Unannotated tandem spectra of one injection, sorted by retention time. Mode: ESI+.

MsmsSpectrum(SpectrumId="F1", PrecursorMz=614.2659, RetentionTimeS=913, mzs=[299.1995, 151.0750, 189.0898, 300.2051, 315.1953, 243.1391, 257.1582, 317.2109, 249.1455, 109.1009, 175.0758, 203.1036, 297.2154, 315.2362], intensities=[100, 43, 27, 20, 18, 18, 11, 10, 8, 8, 7, 7, 6, 6])

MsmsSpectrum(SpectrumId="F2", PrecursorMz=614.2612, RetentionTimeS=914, mzs=[299.2006, 151.0750, 189.0910, 300.2030, 243.1385, 257.1497, 317.2074, 315.1943, 175.0742, 203.1098, 249.1466, 229.1164, 137.0588, 109.1019], intensities=[100, 48, 28, 19, 18, 15, 13, 10, 9, 9, 9, 8, 8, 8])

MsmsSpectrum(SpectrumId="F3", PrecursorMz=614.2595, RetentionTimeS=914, mzs=[299.1987, 151.0744, 189.0903, 300.2018, 243.1369, 249.1486, 315.1939, 203.1090, 257.1458, 175.0740, 317.2158, 167.0680, 191.1065, 83.0839], intensities=[100, 42, 23, 15, 12, 10, 9, 9, 9, 8, 7, 7, 6, 6])

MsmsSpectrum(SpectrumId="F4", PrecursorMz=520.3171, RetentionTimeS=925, mzs=[184.0712, 104.1073, 185.0734, 315.2023, 502.3073, 86.0958, 189.0913, 299.1836, 243.1558], intensities=[100, 60, 7, 6, 6, 6, 5, 5, 5])

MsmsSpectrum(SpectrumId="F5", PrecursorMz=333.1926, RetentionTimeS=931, mzs=[205.0863, 223.0998, 187.0749, 285.1841, 69.0691, 159.0817, 221.0804, 315.1928, 109.0985, 189.0886, 157.0652, 171.0848, 215.1007, 185.0909], intensities=[100, 43, 39, 34, 27, 25, 23, 21, 17, 17, 15, 14, 13, 13])

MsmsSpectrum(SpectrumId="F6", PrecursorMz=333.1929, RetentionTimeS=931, mzs=[205.0852, 223.0968, 69.0695, 187.0748, 315.1944, 285.1859, 297.1905, 189.0882, 175.0768, 201.0902, 243.1358, 203.0665, 157.0608, 215.1087], intensities=[100, 67, 54, 38, 36, 32, 23, 22, 21, 19, 18, 17, 17, 16])

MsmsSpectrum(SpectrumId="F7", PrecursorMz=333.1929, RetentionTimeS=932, mzs=[205.0848, 223.0985, 69.0690, 187.0757, 285.1814, 159.0802, 315.1893, 206.0880, 173.0590, 109.1006, 175.0739, 229.1211, 189.0933, 201.0950], intensities=[100, 62, 50, 39, 35, 35, 25, 22, 21, 21, 21, 18, 18, 16])

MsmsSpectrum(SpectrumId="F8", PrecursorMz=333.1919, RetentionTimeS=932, mzs=[223.0966, 205.0848, 69.0689, 285.1820, 187.0775, 315.1929, 173.0581, 159.0808, 175.0764, 189.0885, 157.0649, 109.0995, 203.0697, 297.1893], intensities=[100, 96, 58, 56, 39, 35, 31, 30, 26, 21, 18, 18, 18, 17])

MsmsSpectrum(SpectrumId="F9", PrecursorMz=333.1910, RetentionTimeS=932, mzs=[205.0867, 223.0959, 285.1837, 187.0745, 69.0685, 173.0555, 109.0995, 175.0729, 189.0915, 206.0808, 315.1937, 201.0888, 177.0883, 243.1373], intensities=[100, 82, 41, 40, 40, 27, 23, 22, 21, 19, 17, 16, 15, 15])

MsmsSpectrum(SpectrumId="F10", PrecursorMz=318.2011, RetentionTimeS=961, mzs=[69.0699, 157.0635, 189.0900, 201.0900, 243.1383, 175.0747, 171.0804, 299.2029, 229.1217, 187.0732, 163.0736, 137.0600, 217.1229, 177.0920], intensities=[100, 99, 98, 72, 69, 65, 52, 49, 45, 44, 43, 41, 41, 35])

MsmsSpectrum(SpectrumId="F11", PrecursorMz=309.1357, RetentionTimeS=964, mzs=[240.0766, 212.0812, 241.0822, 281.1512, 211.0664, 241.1286, 282.1519, 211.1066, 228.0736, 226.1165, 213.0817, 242.0901, 83.0128, 169.0616], intensities=[100, 20, 15, 15, 9, 7, 5, 5, 5, 4, 4, 4, 4, 4])

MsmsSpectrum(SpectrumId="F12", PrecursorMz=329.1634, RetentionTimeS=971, mzs=[107.0855, 299.1636, 109.1000, 205.0837, 108.0902, 311.1648, 175.0754, 173.0616, 91.0519, 191.0688, 159.0807, 145.0680, 283.1446, 300.1641], intensities=[100, 63, 40, 26, 25, 25, 24, 21, 21, 20, 14, 13, 12, 11])

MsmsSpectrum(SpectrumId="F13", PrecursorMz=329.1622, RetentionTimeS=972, mzs=[107.0854, 299.1624, 109.1016, 311.1588, 191.0700, 205.0836, 229.0815, 91.0551, 173.0592, 203.0694, 187.0705, 159.0787, 175.0770, 283.1693], intensities=[100, 41, 32, 26, 26, 23, 20, 17, 17, 17, 15, 13, 13, 12])

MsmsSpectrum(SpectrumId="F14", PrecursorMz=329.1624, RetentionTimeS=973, mzs=[107.0845, 299.1642, 173.0591, 109.1035, 191.0679, 108.0907, 311.1632, 187.0784, 205.0838, 105.0702, 215.0687, 175.0743, 229.0846, 79.0537], intensities=[100, 26, 26, 22, 20, 17, 16, 12, 12, 12, 11, 11, 10, 10])

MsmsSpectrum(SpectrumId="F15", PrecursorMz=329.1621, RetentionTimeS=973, mzs=[107.0851, 109.1002, 299.1612, 191.0690, 173.0543, 311.1668, 205.0845, 203.0699, 300.1632, 175.0752, 283.1684, 108.0906, 299.2117, 229.0838], intensities=[100, 39, 30, 27, 25, 23, 22, 21, 21, 19, 17, 15, 14, 14])

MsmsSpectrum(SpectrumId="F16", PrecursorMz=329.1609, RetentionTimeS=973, mzs=[107.0843, 299.1695, 191.0688, 109.0993, 187.0723, 108.0960, 229.0839, 205.0870, 311.1664, 175.0775, 173.0624, 203.0676, 95.0866, 265.1698], intensities=[100, 51, 28, 27, 22, 20, 19, 18, 18, 14, 13, 12, 12, 11])

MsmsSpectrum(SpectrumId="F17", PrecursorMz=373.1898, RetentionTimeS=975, mzs=[109.0998, 313.1801, 205.0876, 110.1023, 314.1783, 203.0678, 229.0887, 67.0544, 201.0908, 285.1823, 159.0838, 257.1790, 69.0724, 243.1008], intensities=[100, 40, 18, 14, 10, 8, 7, 6, 6, 6, 6, 6, 5, 5])

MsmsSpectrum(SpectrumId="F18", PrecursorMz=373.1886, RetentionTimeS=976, mzs=[109.1009, 205.0846, 313.1789, 110.1047, 67.0525, 81.0711, 229.0874, 314.1786, 203.0711, 243.0981, 69.0674, 217.0832, 83.0854, 187.0736], intensities=[100, 28, 28, 13, 9, 7, 6, 5, 4, 4, 4, 4, 4, 4])

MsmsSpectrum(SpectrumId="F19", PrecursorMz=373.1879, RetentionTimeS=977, mzs=[109.1005, 205.0864, 313.1796, 67.0538, 110.1044, 229.0873, 314.1895, 243.1013, 206.0898, 81.0690, 217.0890, 285.1857, 187.0778, 159.0810], intensities=[100, 26, 25, 10, 10, 8, 6, 5, 4, 4, 3, 3, 3, 2])

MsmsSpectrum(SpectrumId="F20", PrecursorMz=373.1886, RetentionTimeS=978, mzs=[109.1011, 205.0858, 313.1805, 67.0531, 110.1050, 229.0870, 314.1818, 206.0907, 187.0726, 285.1772, 231.1006, 243.1006, 203.0699, 69.0683], intensities=[100, 32, 31, 10, 9, 8, 7, 5, 4, 4, 3, 3, 3, 3])

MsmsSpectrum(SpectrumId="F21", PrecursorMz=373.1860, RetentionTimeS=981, mzs=[109.1008, 313.1799, 205.0855, 229.0885, 110.1045, 314.1850, 67.0536, 217.0831, 201.0891, 81.0712, 257.1142, 187.0751, 243.1023, 206.0880], intensities=[100, 29, 22, 10, 9, 6, 5, 4, 4, 4, 3, 3, 3, 3])

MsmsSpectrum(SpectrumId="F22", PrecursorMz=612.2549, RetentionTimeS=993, mzs=[151.0752, 231.1359, 249.1460, 281.1282, 281.1582, 183.0582, 152.0767, 263.1004, 175.0732, 83.0481, 297.2245], intensities=[100, 14, 13, 9, 9, 9, 9, 8, 7, 6, 5])

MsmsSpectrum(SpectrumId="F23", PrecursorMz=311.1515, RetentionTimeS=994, mzs=[215.0719, 83.0117, 157.0635, 95.0859, 229.0872, 225.0893, 241.0886, 211.0738, 69.0687, 293.1489, 201.0929, 251.1388, 83.0851, 213.0875], intensities=[100, 84, 64, 63, 57, 49, 47, 44, 43, 41, 37, 33, 28, 28])

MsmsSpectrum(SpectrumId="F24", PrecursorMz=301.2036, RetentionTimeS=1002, mzs=[177.0884, 159.0789, 245.1532, 191.1075, 189.0910, 217.1233, 185.0995, 259.1656, 173.0880, 109.1047, 69.0695, 171.0782, 131.0901, 143.0866], intensities=[100, 41, 27, 21, 17, 17, 16, 15, 14, 13, 12, 12, 12, 11])

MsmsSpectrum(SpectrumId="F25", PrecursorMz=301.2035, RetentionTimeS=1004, mzs=[177.0915, 245.1528, 159.0782, 189.0907, 191.1069, 203.1088, 231.1358, 69.0701, 217.1214, 137.0589, 131.0803, 199.1130, 259.1669, 227.1440], intensities=[100, 62, 42, 37, 36, 31, 25, 24, 22, 20, 18, 16, 16, 15])

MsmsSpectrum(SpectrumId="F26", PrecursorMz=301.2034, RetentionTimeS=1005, mzs=[177.0903, 245.1519, 159.0805, 189.0899, 191.1062, 227.1431, 69.0702, 217.1205, 173.0956, 229.1175, 163.0740, 199.1147, 137.0591, 203.1067], intensities=[100, 50, 35, 32, 26, 25, 24, 23, 22, 18, 18, 18, 17, 17])

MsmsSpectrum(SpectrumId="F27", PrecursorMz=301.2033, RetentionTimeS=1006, mzs=[177.0908, 245.1524, 189.0901, 159.0813, 69.0695, 231.1372, 191.1056, 173.0948, 217.1240, 227.1401, 203.1085, 213.1237, 259.1671, 171.0793], intensities=[100, 56, 35, 32, 26, 25, 23, 19, 17, 17, 16, 15, 15, 14])

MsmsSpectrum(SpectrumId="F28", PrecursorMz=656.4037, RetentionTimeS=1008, mzs=[339.1898, 341.2076, 497.3046, 340.1973, 497.7958, 496.3001, 496.7989, 357.2131, 313.1734, 337.1783, 243.1460, 347.2203, 498.3112, 338.1666], intensities=[100, 22, 21, 18, 9, 7, 7, 6, 5, 4, 4, 3, 3, 3])

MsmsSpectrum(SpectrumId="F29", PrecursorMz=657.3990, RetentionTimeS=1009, mzs=[339.1935, 341.2070, 340.1966, 497.3055, 497.8112, 357.1988, 498.2805, 337.1761, 342.2158, 341.3620, 496.3523, 497.8928, 299.1982, 311.1421], intensities=[100, 49, 19, 15, 13, 6, 5, 4, 4, 4, 4, 4, 3, 3])

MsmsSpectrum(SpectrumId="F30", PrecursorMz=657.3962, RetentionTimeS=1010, mzs=[339.1901, 341.2047, 340.1949, 497.3187, 497.8114, 357.2022, 342.2213, 497.8850, 337.1995, 498.3200, 496.8006, 496.2911, 499.3023, 498.3958], intensities=[100, 68, 36, 22, 20, 11, 9, 9, 8, 6, 6, 6, 5, 5])

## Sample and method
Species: Eremophila duttonii
Mass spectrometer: micrOTOF-Q II
Preparation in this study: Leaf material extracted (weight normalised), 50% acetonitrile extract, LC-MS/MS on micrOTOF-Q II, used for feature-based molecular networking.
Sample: setting: eremean; material: leaf extract; phylogenetic clade: h
Study: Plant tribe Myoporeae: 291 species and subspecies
